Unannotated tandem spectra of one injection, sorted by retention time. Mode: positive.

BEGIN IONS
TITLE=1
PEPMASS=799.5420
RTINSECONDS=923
184.981 4
331.184 4
504.356 6
533.458 5
563.078 5
641.578 4
669.668 4
720.495 13
771.563 5
796.557 6
799.543 100
END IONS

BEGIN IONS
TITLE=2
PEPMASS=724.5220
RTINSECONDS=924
131.063 14
380.950 12
381.902 11
437.287 19
477.465 12
504.050 16
521.320 16
565.621 34
604.352 12
607.718 14
640.433 30
666.142 10
685.431 23
724.522 100
END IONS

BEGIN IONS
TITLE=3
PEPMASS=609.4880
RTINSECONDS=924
133.972 74
269.024 67
319.222 100
363.032 74
371.388 81
372.378 78
397.147 74
399.224 74
405.964 67
409.241 67
445.685 70
551.174 74
565.581 67
574.584 74
END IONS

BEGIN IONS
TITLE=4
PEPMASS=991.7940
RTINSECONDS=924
107.972 16
277.300 16
343.349 19
738.020 21
771.518 100
799.217 16
884.916 14
909.599 15
910.378 45
935.857 16
943.487 33
END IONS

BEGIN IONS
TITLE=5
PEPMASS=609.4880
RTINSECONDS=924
107.965 9
163.016 9
182.965 10
253.216 14
266.999 10
282.268 9
310.312 10
313.260 9
326.301 10
571.285 10
586.434 10
592.481 9
609.491 100
END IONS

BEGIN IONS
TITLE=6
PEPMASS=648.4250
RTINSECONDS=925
69.071 35
319.216 51
329.101 44
359.235 42
361.217 100
408.246 46
445.851 42
555.372 65
593.514 39
607.557 60
615.956 39
621.651 53
633.086 46
633.627 54
END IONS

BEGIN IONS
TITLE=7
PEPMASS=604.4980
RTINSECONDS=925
187.112 39
237.141 43
283.261 37
375.217 43
437.219 45
437.230 100
447.384 39
475.338 37
604.502 69
END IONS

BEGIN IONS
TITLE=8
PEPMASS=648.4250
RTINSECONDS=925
179.072 25
284.258 25
300.145 25
355.252 25
371.126 28
567.079 35
608.423 100
609.308 34
633.323 34
END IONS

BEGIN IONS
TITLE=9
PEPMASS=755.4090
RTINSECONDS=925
117.089 36
174.122 38
448.298 36
457.984 44
460.334 100
477.258 88
495.470 35
565.892 33
END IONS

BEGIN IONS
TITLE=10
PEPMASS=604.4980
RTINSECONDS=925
77.057 43
123.125 100
127.110 37
133.089 61
253.244 41
275.050 50
279.158 44
297.279 48
327.306 44
367.156 35
522.958 96
END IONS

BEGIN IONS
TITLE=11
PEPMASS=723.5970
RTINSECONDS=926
57.036 100
81.070 40
187.115 46
248.182 52
335.146 48
418.358 48
456.895 48
508.989 40
535.072 52
603.445 58
647.387 42
682.129 74
712.613 66
723.597 48
END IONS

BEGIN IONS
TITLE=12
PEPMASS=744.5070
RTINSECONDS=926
59.049 26
187.126 37
195.098 37
197.081 26
205.926 69
331.168 40
333.160 26
371.144 70
433.258 26
462.132 100
466.309 29
613.893 74
659.281 29
726.608 29
END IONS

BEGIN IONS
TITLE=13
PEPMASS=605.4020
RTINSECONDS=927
142.943 53
165.157 32
177.049 42
207.101 46
298.262 32
311.289 32
326.294 35
327.314 47
407.038 37
424.355 100
450.428 65
522.956 35
524.987 35
END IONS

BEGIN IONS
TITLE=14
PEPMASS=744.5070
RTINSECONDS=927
260.930 27
311.319 27
323.205 100
421.283 27
519.343 35
532.132 28
548.461 39
609.375 35
624.386 34
662.440 25
673.653 27
685.618 42
738.489 99
744.501 27
END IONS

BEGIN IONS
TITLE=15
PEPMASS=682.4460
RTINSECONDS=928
291.158 26
355.090 32
427.235 23
428.975 31
488.352 51
493.295 27
555.412 26
559.056 100
578.008 42
627.563 26
637.309 26
660.198 38
665.604 26
END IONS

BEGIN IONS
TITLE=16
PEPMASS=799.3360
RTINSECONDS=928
214.152 26
274.112 38
327.991 20
356.880 22
365.893 22
426.340 28
459.187 24
622.008 100
676.518 19
682.950 29
715.148 28
718.987 27
759.075 20
779.554 33
END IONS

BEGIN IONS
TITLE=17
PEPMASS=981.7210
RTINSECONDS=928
83.092 12
243.163 6
289.234 5
396.221 6
571.833 6
596.392 5
703.558 8
750.176 6
750.526 8
751.389 8
813.871 6
920.085 6
965.628 7
981.720 100
END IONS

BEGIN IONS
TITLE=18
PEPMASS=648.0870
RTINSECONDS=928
273.174 57
330.288 34
353.087 59
387.435 84
410.777 36
423.379 54
432.907 39
468.302 52
523.443 34
526.354 100
586.050 38
606.238 52
613.565 43
621.336 34
END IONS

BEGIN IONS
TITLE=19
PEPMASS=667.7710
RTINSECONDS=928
287.159 50
287.910 83
331.206 50
443.284 50
586.983 100
629.393 97
END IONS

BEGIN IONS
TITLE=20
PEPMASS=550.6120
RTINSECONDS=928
210.149 47
272.124 100
306.930 50
400.012 87
450.091 87
495.265 50
496.279 47
522.678 53
527.195 50
END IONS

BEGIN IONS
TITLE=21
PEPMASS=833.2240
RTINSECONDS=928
157.117 3
170.123 3
219.060 3
221.086 4
525.352 3
538.236 3
563.203 3
628.422 4
748.027 4
752.943 3
766.652 7
771.728 4
789.376 4
833.236 100
END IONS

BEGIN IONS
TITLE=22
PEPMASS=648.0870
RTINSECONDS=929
210.954 3
225.090 6
232.998 5
242.940 3
242.985 4
390.958 3
546.990 7
551.329 7
592.026 6
620.395 6
621.400 6
633.922 3
636.367 3
648.091 100
END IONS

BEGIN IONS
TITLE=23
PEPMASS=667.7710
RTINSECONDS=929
225.015 83
238.117 62
283.264 66
287.123 66
308.218 86
586.029 100
627.599 66
END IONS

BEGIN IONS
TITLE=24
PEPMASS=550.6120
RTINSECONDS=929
138.088 34
221.045 23
231.069 30
238.193 100
239.241 31
268.259 27
353.026 23
495.263 30
496.253 24
END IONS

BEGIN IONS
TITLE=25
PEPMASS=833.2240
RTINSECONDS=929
255.162 7
356.062 5
451.281 8
559.472 11
701.414 5
703.977 6
709.912 6
800.492 6
833.227 100
END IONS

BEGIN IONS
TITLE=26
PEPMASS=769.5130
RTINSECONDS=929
226.948 6
233.127 9
428.298 9
439.679 7
447.151 5
538.419 5
556.903 7
579.790 5
613.484 9
698.474 13
711.668 5
746.518 6
754.030 6
769.509 100
END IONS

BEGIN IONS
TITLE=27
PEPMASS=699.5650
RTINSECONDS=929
73.027 5
173.109 5
231.145 5
374.237 9
439.284 5
479.101 5
482.407 7
599.506 5
616.968 5
656.014 5
674.454 16
697.193 8
699.574 100
END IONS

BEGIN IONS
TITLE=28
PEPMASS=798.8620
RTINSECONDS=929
369.248 10
388.044 8
400.015 7
467.307 15
515.524 11
669.748 8
685.485 7
714.959 9
718.979 12
731.551 7
763.706 7
769.676 11
795.214 7
798.871 100
END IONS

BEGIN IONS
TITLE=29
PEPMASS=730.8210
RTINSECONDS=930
195.996 10
221.146 15
310.200 18
343.058 10
364.025 8
378.012 11
553.491 10
632.360 9
657.500 16
677.693 12
695.933 8
712.504 8
727.870 9
730.823 100
END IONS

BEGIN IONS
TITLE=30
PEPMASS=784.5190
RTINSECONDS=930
122.058 7
122.079 6
368.208 6
372.056 6
641.578 6
663.445 6
702.928 7
717.596 9
718.978 9
740.500 6
743.621 10
784.512 100
END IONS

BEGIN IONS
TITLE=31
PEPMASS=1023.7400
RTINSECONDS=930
192.018 5
302.203 10
418.920 6
632.849 4
895.374 4
901.900 14
921.015 8
938.676 8
940.760 5
965.886 5
983.918 4
989.689 13
1001.656 6
1023.731 100
END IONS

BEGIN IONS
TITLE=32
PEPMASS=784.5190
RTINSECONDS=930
215.160 4
251.167 4
562.355 7
590.949 6
633.907 6
666.136 5
678.190 5
699.972 9
709.330 4
709.785 8
717.471 4
737.311 7
763.505 6
784.525 100
END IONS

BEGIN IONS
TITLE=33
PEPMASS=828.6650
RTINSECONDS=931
263.223 5
281.170 6
291.110 4
347.232 10
453.360 5
477.032 4
490.379 6
495.708 6
496.332 5
563.364 4
731.064 4
743.712 4
811.662 4
828.668 100
END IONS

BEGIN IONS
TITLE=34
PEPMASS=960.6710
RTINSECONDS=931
297.159 11
347.108 6
448.303 6
562.859 6
719.226 13
726.144 20
732.435 8
836.546 10
841.478 10
944.385 7
956.664 8
960.670 100
END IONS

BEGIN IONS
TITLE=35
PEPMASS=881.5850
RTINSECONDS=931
208.133 41
399.035 21
461.276 21
493.321 21
552.402 25
611.167 22
654.884 24
681.174 21
778.222 30
881.585 100
END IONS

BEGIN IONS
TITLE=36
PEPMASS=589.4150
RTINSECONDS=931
231.107 6
283.259 4
332.992 4
333.901 4
335.112 6
377.098 4
491.315 4
525.495 4
548.450 5
548.465 5
571.461 4
589.423 100
END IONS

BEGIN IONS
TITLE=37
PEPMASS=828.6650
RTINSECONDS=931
145.058 4
213.021 9
381.277 4
412.666 3
535.833 4
539.218 5
550.424 4
566.380 3
627.937 4
640.948 5
667.775 4
760.214 4
768.403 5
828.669 100
END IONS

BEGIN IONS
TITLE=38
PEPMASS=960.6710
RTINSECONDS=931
265.193 3
297.245 12
486.790 3
685.438 3
706.449 4
765.025 11
786.829 4
788.856 3
809.219 4
865.639 3
887.699 5
943.458 3
950.204 4
960.675 100
END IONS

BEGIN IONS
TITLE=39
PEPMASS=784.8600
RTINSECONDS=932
124.089 100
311.109 17
375.751 22
436.059 16
444.087 21
499.393 41
504.324 58
608.978 21
662.491 19
663.445 38
685.462 39
711.561 18
763.441 25
784.851 96
END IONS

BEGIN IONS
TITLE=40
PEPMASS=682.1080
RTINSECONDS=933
161.017 58
256.115 55
259.128 58
264.166 88
401.103 76
425.147 58
429.080 100
473.330 58
626.069 67
626.347 55
640.453 55
664.427 91
END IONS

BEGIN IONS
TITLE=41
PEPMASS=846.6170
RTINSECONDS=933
57.068 55
357.262 45
498.320 48
562.374 100
563.384 43
660.175 60
678.450 43
679.925 43
716.939 90
759.694 48
818.532 71
819.464 45
819.543 48
831.483 62
END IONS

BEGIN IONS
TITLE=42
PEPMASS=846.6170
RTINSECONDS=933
85.102 45
185.119 36
203.026 47
240.960 41
284.942 36
402.061 36
495.253 43
565.337 41
565.456 33
590.461 33
738.508 41
767.735 36
830.335 47
846.625 100
END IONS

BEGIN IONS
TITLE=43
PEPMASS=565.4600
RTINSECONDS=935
235.094 47
268.258 44
310.305 70
355.372 42
441.811 100
442.808 44
525.419 56
END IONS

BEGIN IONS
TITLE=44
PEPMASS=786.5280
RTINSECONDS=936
59.053 7
124.083 26
124.088 100
125.068 22
125.074 15
271.011 8
551.328 21
607.407 13
663.454 28
664.390 8
664.469 46
713.869 33
728.661 9
730.104 8
END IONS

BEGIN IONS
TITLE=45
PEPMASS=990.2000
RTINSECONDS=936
217.131 100
700.993 63
905.911 38
960.161 37
973.144 42
END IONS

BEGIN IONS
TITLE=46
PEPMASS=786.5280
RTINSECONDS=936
124.082 42
124.090 100
125.089 11
125.096 6
125.112 7
303.039 8
370.936 6
607.370 6
607.382 14
607.412 6
663.462 16
663.481 21
664.451 19
667.191 17
END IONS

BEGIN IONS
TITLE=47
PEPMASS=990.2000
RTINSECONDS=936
253.081 6
327.260 5
597.583 7
627.899 4
635.922 8
664.864 5
667.765 5
753.584 8
798.241 5
872.256 5
877.906 5
950.925 5
963.616 5
990.201 100
END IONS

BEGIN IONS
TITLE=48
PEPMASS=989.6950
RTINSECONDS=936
117.091 2
327.197 4
328.075 3
328.151 2
333.258 2
667.785 2
987.229 2
989.683 100
END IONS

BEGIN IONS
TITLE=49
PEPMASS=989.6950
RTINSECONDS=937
59.045 4
273.199 7
326.211 4
575.220 4
685.439 3
773.228 3
842.831 3
913.482 3
989.686 100
END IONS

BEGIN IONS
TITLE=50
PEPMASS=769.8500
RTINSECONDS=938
334.139 4
456.949 7
461.382 4
472.927 4
485.210 5
524.289 5
599.486 4
607.406 4
612.716 7
616.372 12
665.479 4
667.791 5
767.906 4
769.848 100
END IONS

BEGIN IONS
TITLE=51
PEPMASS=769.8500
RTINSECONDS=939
100.112 49
221.243 100
272.183 100
447.291 49
514.463 68
567.310 57
595.024 65
685.432 49
686.450 49
710.226 51
747.810 51
END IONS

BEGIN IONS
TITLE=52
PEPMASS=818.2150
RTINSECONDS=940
156.138 23
232.084 77
259.978 20
294.948 26
386.099 14
492.401 15
577.914 15
585.673 15
618.424 14
667.458 16
677.456 14
703.486 25
733.550 16
818.209 100
END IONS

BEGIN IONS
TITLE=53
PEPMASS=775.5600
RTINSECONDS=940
112.117 13
124.091 5
302.337 9
331.209 5
369.192 5
390.773 8
546.167 5
572.143 6
587.475 5
633.430 5
690.453 5
691.002 5
748.562 7
775.569 100
END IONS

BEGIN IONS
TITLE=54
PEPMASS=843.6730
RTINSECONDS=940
59.047 19
195.070 20
292.179 21
487.102 20
489.014 18
518.961 26
527.578 25
563.374 22
586.323 19
687.530 20
743.467 21
809.579 20
829.630 22
843.662 100
END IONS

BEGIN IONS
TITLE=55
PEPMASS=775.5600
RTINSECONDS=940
113.109 29
310.207 52
369.373 29
379.204 38
429.081 44
529.425 30
565.973 35
575.458 33
709.438 33
714.699 63
735.607 33
741.605 40
748.766 44
756.999 100
END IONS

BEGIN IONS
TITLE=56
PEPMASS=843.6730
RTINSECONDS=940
117.096 50
215.131 53
267.131 66
301.172 50
358.052 53
399.120 100
410.973 97
420.416 87
450.322 47
567.265 55
762.950 47
814.481 47
816.292 53
817.508 63
END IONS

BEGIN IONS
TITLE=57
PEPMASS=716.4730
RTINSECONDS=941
217.940 54
291.162 61
330.232 100
337.236 63
380.185 49
395.982 44
424.277 44
440.907 44
444.944 63
489.325 44
546.956 66
564.078 44
591.331 100
711.897 49
END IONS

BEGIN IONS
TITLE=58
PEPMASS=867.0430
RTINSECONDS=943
126.977 46
250.913 82
371.171 33
425.151 53
495.897 32
593.331 39
612.522 65
620.082 56
620.215 53
678.438 100
698.171 32
743.237 63
864.865 35
END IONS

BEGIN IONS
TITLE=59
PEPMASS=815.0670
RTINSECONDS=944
99.040 5
117.087 5
244.912 5
347.185 4
555.394 5
563.068 5
617.955 5
725.924 8
748.627 5
762.560 6
769.498 10
778.996 5
801.153 5
815.076 100
END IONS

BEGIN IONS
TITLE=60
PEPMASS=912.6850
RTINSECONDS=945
139.037 5
459.365 4
468.825 9
477.348 7
522.262 4
647.949 4
667.430 7
689.152 4
810.321 4
821.873 5
853.595 4
885.785 14
895.697 4
912.675 100
END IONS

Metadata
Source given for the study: cover crops
Preparation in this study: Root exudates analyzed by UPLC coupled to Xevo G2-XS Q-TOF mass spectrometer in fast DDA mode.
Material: root exudate
Title: CoverCrop RootExudates LCMS/MS DDA
Keywords: cover crops
Repository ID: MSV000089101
